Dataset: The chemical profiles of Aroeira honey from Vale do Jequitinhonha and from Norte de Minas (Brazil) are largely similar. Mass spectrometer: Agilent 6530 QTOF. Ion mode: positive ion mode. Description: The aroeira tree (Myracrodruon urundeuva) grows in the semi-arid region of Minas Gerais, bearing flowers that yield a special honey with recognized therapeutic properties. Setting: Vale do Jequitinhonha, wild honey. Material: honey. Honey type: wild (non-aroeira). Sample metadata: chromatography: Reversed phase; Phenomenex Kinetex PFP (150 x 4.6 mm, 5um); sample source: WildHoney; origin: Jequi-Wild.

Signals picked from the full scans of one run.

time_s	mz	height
483	149.061	1.9e3
483	154.087	1.2e3
483	313.176	1.1e3
483	280.117	1.7e3
483	109.101	1.1e3
483	191.002	1.0e3
484	196.097	1.5e3
484	277.170	1.2e3
484	109.075	1.1e3
485	529.203	1.9e3
485	105.035	1.3e3
485	107.050	1.2e3
485	429.240	1.0e3
485	323.074	2.0e3
485	116.932	1.3e3
485	170.997	1.2e3
486	233.140	9.7e2
486	127.039	3.0e3
486	393.224	1.3e3
486	144.103	1.3e3
486	223.098	1.0e3
487	227.126	1.9e3
487	391.207	1.0e3
487	446.797	9.8e2
487	505.172	9.5e2
488	127.073	1.1e3
488	105.070	1.1e3
489	237.113	1.6e3
489	320.186	1.5e3
489	431.181	1.2e3
489	265.022	1.1e3
489	327.135	3.2e3
489	349.096	1.1e3
489	138.964	1.1e3
489	151.028	9.5e2
490	509.177	1.3e3
490	122.970	1.1e3
491	201.104	3.5e3
491	133.928	2.3e3
491	166.959	1.1e3
491	380.135	1.8e3
491	193.929	1.3e3
492	351.086	1.1e3
492	323.111	2.4e3
493	123.081	1.0e3
493	123.115	9.5e2
493	167.108	1.5e3
493	347.127	1.2e3
493	207.101	1.1e3
494	322.202	2.3e3
494	173.072	2.0e3
494	309.122	1.6e3
494	225.109	1.6e3
494	179.072	1.2e3
494	121.099	1.2e3
494	376.104	9.7e2
494	201.124	9.7e2
495	111.044	1.1e3
495	112.997	1.0e3
495	233.135	9.8e2
495	167.034	1.6e3
495	324.110	1.5e3
495	149.097	1.1e3
495	137.965	1.1e3
495	144.080	1.0e3
495	484.254	9.9e2
496	162.057	3.1e3
496	229.098	3.0e3
496	389.133	2.4e3
496	100.957	1.8e3
496	124.041	1.3e3
496	109.076	1.1e3
496	216.981	1.1e3
496	127.072	9.9e2
496	152.904	2.0e3
496	186.150	1.6e3
496	198.092	1.6e3
496	279.159	1.6e3
496	331.131	1.6e3
496	303.139	1.5e3
496	332.124	1.4e3
496	123.046	1.0e3
497	400.102	2.5e3
497	188.072	2.5e3
497	301.193	1.4e3
497	244.097	9.5e2
497	140.999	1.3e3
497	106.972	1.3e3
497	218.067	1.1e3
497	158.998	9.4e2
498	180.067	3.5e3
498	161.058	1.7e3
498	134.060	1.1e3
498	152.980	1.1e3
498	140.955	9.7e2
498	236.129	3.6e3
498	206.082	2.8e3
498	227.123	1.3e3
499	303.142	1.4e3
499	193.931	1.3e3
500	120.954	2.1e3
500	307.169	9.9e2
501	455.116	1.4e3
501	272.184	1.2e3
501	259.080	1.2e3
501	365.105	1.2e3
501	255.270	9.5e2
501	137.963	9.9e2
502	128.952	2.1e3
502	112.956	1.8e3
502	229.096	1.0e3
502	345.146	9.6e2
502	350.133	1.6e3
502	261.044	1.0e3
503	463.172	3.3e3
503	210.113	2.0e3
503	150.113	1.6e3
503	329.114	1.5e3
503	283.109	1.2e3
503	349.095	1.0e3
503	137.061	9.9e2
503	118.087	3.1e3
503	465.185	1.4e3
504	109.076	1.1e3
504	303.139	1.9e3
505	122.056	1.3e3
505	275.116	1.3e3
505	201.120	1.2e3
505	449.192	1.8e3
505	357.101	1.5e3
505	372.172	1.1e3
506	321.124	2.9e3
506	227.125	2.3e3
506	194.117	1.3e3
506	252.087	1.0e3
506	134.940	9.7e2
506	133.085	9.5e2
506	109.028	9.4e2
506	148.076	3.0e3
506	414.270	1.8e3
506	255.117	9.6e2
507	283.175	2.4e3
507	129.103	1.7e3
507	311.137	1.7e3
507	167.036	1.3e3
507	142.950	1.0e3
507	297.241	2.4e3
507	317.116	2.3e3
507	273.182	1.5e3
507	123.117	1.1e3
507	166.957	9.7e2
508	130.065	1.6e3
508	292.121	1.1e3
508	393.295	2.0e3
508	325.270	1.1e3
508	122.969	1.0e3
509	133.066	1.1e3
509	124.040	9.9e2
509	150.092	9.9e2
509	216.122	9.6e2
509	351.102	1.1e3
510	229.097	2.4e3
510	307.177	3.1e3
510	313.120	2.1e3
510	390.178	1.5e3
510	439.150	1.4e3
510	225.109	1.3e3
510	392.290	1.0e3
511	245.100	1.7e3
511	140.955	1.2e3
511	308.113	1.8e3
511	309.119	1.4e3
511	127.074	1.4e3
511	342.156	1.3e3
511	109.075	1.1e3
511	322.201	9.9e2
512	326.123	1.8e3
512	429.243	1.0e3
512	244.166	2.5e3
512	324.146	2.1e3
513	152.981	1.3e3
513	345.041	1.3e3
513	160.040	2.7e3
513	320.185	1.6e3
513	179.070	1.3e3
513	137.965	1.2e3
513	154.975	1.1e3
514	275.049	2.8e3
514	217.106	1.7e3
514	120.046	1.4e3
514	126.949	1.0e3
514	345.146	2.4e3
514	345.045	1.4e3
514	138.966	1.1e3
514	111.091	1.0e3
515	111.044	1.4e3
515	371.315	1.2e3
515	311.137	1.1e3
515	216.980	1.0e3
515	311.104	3.6e3
